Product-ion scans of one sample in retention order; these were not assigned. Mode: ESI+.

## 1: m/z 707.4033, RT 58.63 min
351.3397|100
690.2421|72
322.0010|34
333.3219|23
566.6185|9
184.0767|7
688.6505|6

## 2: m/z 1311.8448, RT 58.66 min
746.6580|100
788.7109|65
772.7294|15
566.7218|11
1293.8724|10
762.6923|5
1090.8695|5
744.7573|4

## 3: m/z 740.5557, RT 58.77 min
364.2759|100
370.4160|70
377.2955|42
378.2509|29
722.5699|22
371.3841|19
363.4434|13
350.2374|5

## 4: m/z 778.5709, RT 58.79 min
392.2772|100
387.3154|41
418.2914|34
760.5955|22
637.5468|22
390.3199|18
364.2755|11
389.3513|7
361.2744|6
415.3420|4

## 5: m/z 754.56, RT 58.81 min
393.3359|100
392.3409|64
394.3195|52
613.5983|43
736.6545|34
362.3077|26
363.3163|15
361.3292|15
390.3253|7
735.6771|5

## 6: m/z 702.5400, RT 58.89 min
364.2641|100
392.2831|53
390.2744|53
684.5560|32
339.2993|24
311.2750|10
313.2359|8

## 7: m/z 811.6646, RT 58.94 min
184.0383|100
751.5651|25
793.6722|19
752.5630|17

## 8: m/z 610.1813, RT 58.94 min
355.0691|100
221.0838|35
285.0088|27
281.0504|24
400.9836|18
149.0444|18
266.9983|16
299.0610|16
415.0357|10
239.0943|10
147.0652|6
418.9939|5
344.9757|4
326.9649|4

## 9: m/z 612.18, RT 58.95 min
357.0664|100
355.0690|62
356.0694|40
221.0836|27
281.0503|15
402.9816|14
223.0803|13
417.0338|13
149.0444|12
283.0475|10
285.0086|9
222.0843|9
299.0610|9
301.0580|8
239.0943|8
264.2675|8
282.0502|7
287.0060|7

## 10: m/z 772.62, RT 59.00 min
631.6404|100
184.0566|70
630.7392|16
629.6435|8

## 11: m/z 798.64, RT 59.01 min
657.6624|100
184.0557|85
656.6636|21
655.7070|8
185.0567|8

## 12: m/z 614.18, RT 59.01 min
357.0671|100
359.0648|58
358.0672|49
223.0807|30
221.0837|27
287.0062|25
356.0699|25
149.0445|24
355.0692|24
283.0480|21
404.9793|18
268.9955|16
264.2684|15
402.9819|15
301.0586|14
151.0410|14
222.0840|13
285.0096|12

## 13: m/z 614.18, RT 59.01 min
357.0774|100
359.0618|67
358.0680|48
356.0873|27
355.0591|22
581.0892|11
597.1754|10
283.0314|6
373.0660|5
596.5171|4
223.0622|4

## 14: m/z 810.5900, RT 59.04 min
751.6221|100
627.6523|17
440.5355|10
184.0745|7

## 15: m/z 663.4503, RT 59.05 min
495.2645|100
551.3277|76
607.3901|24
439.2021|13

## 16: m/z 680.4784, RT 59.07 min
624.4115|100
662.6617|42
663.6188|34
623.5356|32
568.3729|9
625.3590|8
645.6757|7
661.8506|5
622.5349|5
534.5789|5
567.3818|5

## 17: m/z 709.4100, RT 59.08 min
664.4698|100
692.3641|45
351.3330|38
663.5272|28
353.3209|26
691.6398|19
352.3509|19
324.0047|13
333.3978|12
321.9901|9
653.6123|7
335.3232|7
322.9871|5

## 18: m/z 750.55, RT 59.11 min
392.2757|100
361.2538|30
734.5897|17
364.2023|7
627.5744|5
609.5721|5

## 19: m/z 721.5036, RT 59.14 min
184.0728|100
185.0766|22
551.3243|12
581.5408|9
495.2303|8
257.2049|5

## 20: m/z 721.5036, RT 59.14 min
581.5562|100
663.5643|50
580.6113|38
184.0355|32
579.6266|7
607.4744|6
704.7445|5
185.1735|5
705.5652|5

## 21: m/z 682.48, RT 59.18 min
665.5101|100
664.7359|37
647.6577|8
509.4579|8
411.3459|7
570.4560|5
507.4499|5
399.3068|5
623.7049|5
549.5902|5
666.3869|5

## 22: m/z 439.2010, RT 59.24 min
327.0777|100
383.1402|100
439.2028|38
384.1438|14
328.0813|12

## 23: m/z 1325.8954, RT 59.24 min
551.3274|100
495.2645|99
607.3864|47
439.1944|20
473.5647|7
312.9429|7
1321.6134|7
1135.0250|7
1133.5850|7
191.1685|7
564.8835|7
329.7466|6
184.0312|6
129.0377|6

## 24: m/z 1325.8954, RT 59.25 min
663.5091|100
607.4485|33
495.3209|26
551.3766|24
439.2231|6

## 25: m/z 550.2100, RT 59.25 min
221.0838|100
225.0424|41
149.0444|37
239.0943|29
281.0504|29
299.0609|18
295.1023|17
207.0319|16
147.0653|12
264.2678|11
265.2710|10
355.0690|8
369.1212|7
167.0553|4

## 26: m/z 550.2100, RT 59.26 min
533.1467|100
221.1035|34
369.1436|34
443.0956|23
295.1110|18
531.5745|11

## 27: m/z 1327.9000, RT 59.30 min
664.4706|100
665.5159|57
663.4867|55
608.4179|27
495.2547|23
552.3615|22
496.2516|20
607.4181|19
609.4191|15
551.3153|13
439.2471|8
553.3815|8
497.3106|5

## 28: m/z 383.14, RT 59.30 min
327.0772|100
383.1401|28
328.0809|12

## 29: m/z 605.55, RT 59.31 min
605.5489|100
95.0850|83
109.1008|59
97.1006|41
135.1165|35
121.1008|34
265.2519|29
123.1165|28
111.1164|23
149.1320|17
137.1322|13
247.2415|12
93.0694|11
267.2676|10
107.0851|9
151.1477|8
165.1634|7
163.1476|6

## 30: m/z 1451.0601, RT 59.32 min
704.5231|100
605.7328|68
747.6124|58
606.6880|57
746.7137|50
607.6089|33
563.7755|31
815.8961|28
564.6801|27
1351.6057|24
1086.9181|24
590.5439|19
717.5310|15
1432.5594|15
787.6396|13
923.9020|10
1222.2722|10
1390.9116|10

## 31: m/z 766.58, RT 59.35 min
378.2465|100
389.2954|39
406.3387|23
748.6534|20
625.5997|8
390.2904|7
361.2696|5
404.3962|4

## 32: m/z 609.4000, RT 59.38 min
497.2705|100
553.3337|73
496.2679|50
552.3314|16
609.3963|14
441.2090|9
440.2064|8
495.2605|5

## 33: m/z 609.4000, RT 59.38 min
553.3673|100
355.0874|25
552.4117|23
497.3231|7

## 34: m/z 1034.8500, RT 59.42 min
371.4331|100
370.4191|88
372.4138|28

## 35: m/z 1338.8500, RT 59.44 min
1135.8224|100
630.6844|95
733.4601|67
1320.7284|66
1134.8601|62
773.9604|57
852.7253|49
698.2708|47
955.8254|46
1118.0989|43
760.9723|38
974.0004|33
612.6118|29
1138.0568|27
340.0280|27
702.5407|25
971.8873|24
421.2650|24

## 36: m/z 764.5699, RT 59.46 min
184.0981|100
579.5603|94
185.1861|29
404.4534|27
663.4684|12
186.1167|10
747.8038|7
746.5804|7
705.9080|5
387.3495|4

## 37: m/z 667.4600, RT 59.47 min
498.2735|100
499.2773|74
555.3388|72
554.3362|52
497.2732|46
611.4018|21
553.3334|18
442.2099|15
441.2099|11
496.2680|9
610.4064|7
554.5181|5
221.0658|5
131.0593|5
512.3708|5
454.0546|4
217.9623|4
437.4800|4

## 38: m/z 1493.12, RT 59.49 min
605.5524|100
606.5580|95
746.5999|62
747.6114|59

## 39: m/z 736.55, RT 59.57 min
184.0728|100
266.2836|57
185.0764|21
294.3147|17
227.2010|8
551.3263|8
186.0774|7
495.2645|7
292.2998|6
228.2038|5

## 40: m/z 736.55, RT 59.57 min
663.4768|100
184.0251|53
227.2317|15
185.0724|14
551.5616|13
718.6642|13
719.7389|10
465.3596|9
228.1853|8
595.6581|8
283.2711|7
284.2667|6
607.5244|6
311.2927|5
701.4808|5

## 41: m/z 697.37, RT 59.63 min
323.3242|100
680.3665|68
340.0251|26
305.3010|17
679.5118|15

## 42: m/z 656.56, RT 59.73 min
638.6880|100
639.7003|54
600.4382|27
372.2698|11
342.3652|11
620.8480|10
621.6085|10
341.2938|10
609.1862|9
523.4852|9
264.2693|9
215.2445|9
428.5074|8
369.4209|8
300.1854|8
371.4031|8
599.5455|7
367.3732|7

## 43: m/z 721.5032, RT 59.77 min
184.1407|100
580.6622|35
663.4607|16
235.2421|10
185.1736|9
664.4865|8
310.3340|6
666.0356|4

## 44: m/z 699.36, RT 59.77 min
682.4682|100
323.3731|67
324.3706|28
681.5950|24
342.0902|13
340.1060|12
341.1182|6
680.5060|6

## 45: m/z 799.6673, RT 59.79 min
184.0607|100
782.7686|13
757.6131|12
185.0511|12

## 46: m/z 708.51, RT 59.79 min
551.3273|100
495.2644|78
607.3897|53
663.4521|10
439.2021|6

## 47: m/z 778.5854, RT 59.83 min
392.3239|100
387.3344|33
760.6649|15
637.6227|5

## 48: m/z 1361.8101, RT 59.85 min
995.7180|100
996.7243|77
1157.7688|34
994.7177|30
1158.7739|24
388.1227|14
226.0674|5
1156.7527|5

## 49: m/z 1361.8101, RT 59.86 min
1158.9800|100
995.8054|84
996.8713|79
1157.9813|63
997.8998|47
994.8561|33
1159.9873|28
796.5829|10
1156.8840|10

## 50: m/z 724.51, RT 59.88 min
364.2611|100
665.3472|61
668.6001|44
311.3117|41
706.7393|37
361.2627|29
667.5905|13
663.5760|9
707.6050|8
681.6841|8
706.0009|7
340.3741|7
600.5867|4

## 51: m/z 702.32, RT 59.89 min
702.3200|100
339.2887|35
313.2747|20
311.2554|9
380.9597|7
223.9903|7
684.6801|6
95.0235|5
96.9257|5
125.9686|5
115.0896|5
359.4297|5
324.7076|5

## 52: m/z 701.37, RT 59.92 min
684.1727|100
325.3244|32
324.3883|31
682.8215|14
323.3933|13
342.1050|11
307.2621|10
326.3549|7
643.7856|7
343.0433|6
641.7210|6
306.1732|6
344.0190|5
340.1194|4

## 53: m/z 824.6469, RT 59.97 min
184.0522|100
683.6528|21
454.5409|14
455.5171|8
765.6301|6
807.3300|5

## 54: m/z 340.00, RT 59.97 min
340.0041|100
276.0421|36
130.9911|29
196.9828|8
218.9847|5
121.0187|3
104.0159|2
91.0082|2
263.0111|2
230.0206|2
124.0223|2
216.9886|2
105.0238|2

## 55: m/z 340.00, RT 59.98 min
276.0557|100
263.0226|20
219.0489|17
104.1293|16
322.3860|11
266.3213|8
247.2574|7
130.9388|6
323.3859|6

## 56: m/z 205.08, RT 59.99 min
149.1306|100
159.1152|90
116.1104|80
149.0609|63
107.0846|57
128.1010|48

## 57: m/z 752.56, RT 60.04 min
392.2725|100
361.2643|26
734.5558|20
364.3222|20
389.3401|9
390.2847|4

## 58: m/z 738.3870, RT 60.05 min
378.2979|100
695.6743|97
720.5209|96
482.4081|96
721.5992|70
267.3326|64
694.9312|49
703.6156|36
663.6351|29
184.0876|19
665.6191|18
551.6208|18
361.2274|17
636.5344|17
682.6918|17
664.4731|15
523.2347|15
349.4269|15

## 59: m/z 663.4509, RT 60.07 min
495.2641|100
551.3273|72
607.3897|21
439.2017|13

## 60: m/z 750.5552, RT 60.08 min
663.4987|100
390.2751|79
732.7527|46
364.2625|38
184.1593|33
609.6643|24
733.6451|19
387.3729|18
565.5959|13
690.5470|13
609.0612|10
715.7848|10
339.3533|9
606.7534|8
186.1788|8
185.1122|8
512.2721|7
706.7880|7

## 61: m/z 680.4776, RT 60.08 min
663.6814|100
662.8746|51
537.4532|9
622.7273|5
644.6754|5
529.6232|5
295.2640|4

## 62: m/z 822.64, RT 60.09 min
681.6445|100
184.0151|36
763.6586|10

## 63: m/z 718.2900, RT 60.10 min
577.5740|100
184.0694|53
700.7200|19
699.7028|16
378.3201|9
379.3057|8
392.4518|4

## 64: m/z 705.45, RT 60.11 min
687.7411|100
183.9978|33
564.6407|30
686.7990|25
393.2834|18
392.2699|17
185.1224|13
649.5330|12
645.6523|10
669.7178|10
647.6306|9
688.8049|8
631.6337|8
659.6917|6
313.2729|6
617.6881|5
646.6074|5
449.5359|5

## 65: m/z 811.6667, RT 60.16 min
184.0822|100
670.7316|19
793.6894|18
751.5927|15
752.5904|13

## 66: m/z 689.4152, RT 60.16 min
577.3784|100
633.4403|87
521.3153|41
576.3682|6
109.1006|5
95.0850|4
184.0722|4

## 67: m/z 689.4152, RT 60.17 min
633.4509|100
671.6607|19
577.4175|7

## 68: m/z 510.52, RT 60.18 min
493.5089|100
492.7122|39
475.5471|8
326.3353|6
367.3264|5
491.9221|4

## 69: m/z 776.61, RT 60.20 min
184.0332|100
733.5568|82
591.5509|16
635.6183|14
392.2875|12
758.6182|7
653.6172|5
386.2365|4
385.2312|4

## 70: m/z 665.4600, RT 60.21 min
497.2710|100
553.3340|93
496.2680|82
552.3298|45
609.3965|32
440.2071|10
441.2107|10
495.2650|10
551.3251|6
439.2001|5

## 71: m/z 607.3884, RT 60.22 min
495.2642|100
439.2020|30
551.3273|28

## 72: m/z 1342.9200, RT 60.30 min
1324.9696|100
1311.3019|38
1051.9043|35
758.6302|33
1236.6005|31
747.7534|30
881.8541|30
413.2301|30
1307.8839|27
1167.3738|26
1056.1461|24
1034.9398|21
862.0187|21
957.9225|21
542.0086|20
1050.9442|20
1222.1229|20
1272.4547|18

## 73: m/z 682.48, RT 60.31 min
664.7617|100
311.3326|71
396.3862|66
312.3426|57
665.6230|45
395.4044|41
313.3137|37
341.3196|36
626.6700|27
342.3242|26
376.2640|21
297.2649|21
647.7114|19
646.8704|15
663.7015|14
601.9548|14
327.2228|11
580.7084|11

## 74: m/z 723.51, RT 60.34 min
667.5986|100
664.5037|78
706.4879|63
373.0164|56
705.8713|52
371.0284|39
184.0409|32
372.0022|31
663.7307|19
704.7222|13
608.5061|13
611.4657|10
340.1093|10
599.6436|9
185.1031|9
349.3860|7
594.2991|7
666.6948|6

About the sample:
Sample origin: Homo sapiens
Acquired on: LTQ Orbitrap Velos
Run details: material: primary human microvascular endothelial cells; method: lipidomics, positive mode, HSS T3 column, LTQ Orbitrap Velos; time: 12 h; extract: MPLEx chloroform phase (lipids); treatment: mock infection
Data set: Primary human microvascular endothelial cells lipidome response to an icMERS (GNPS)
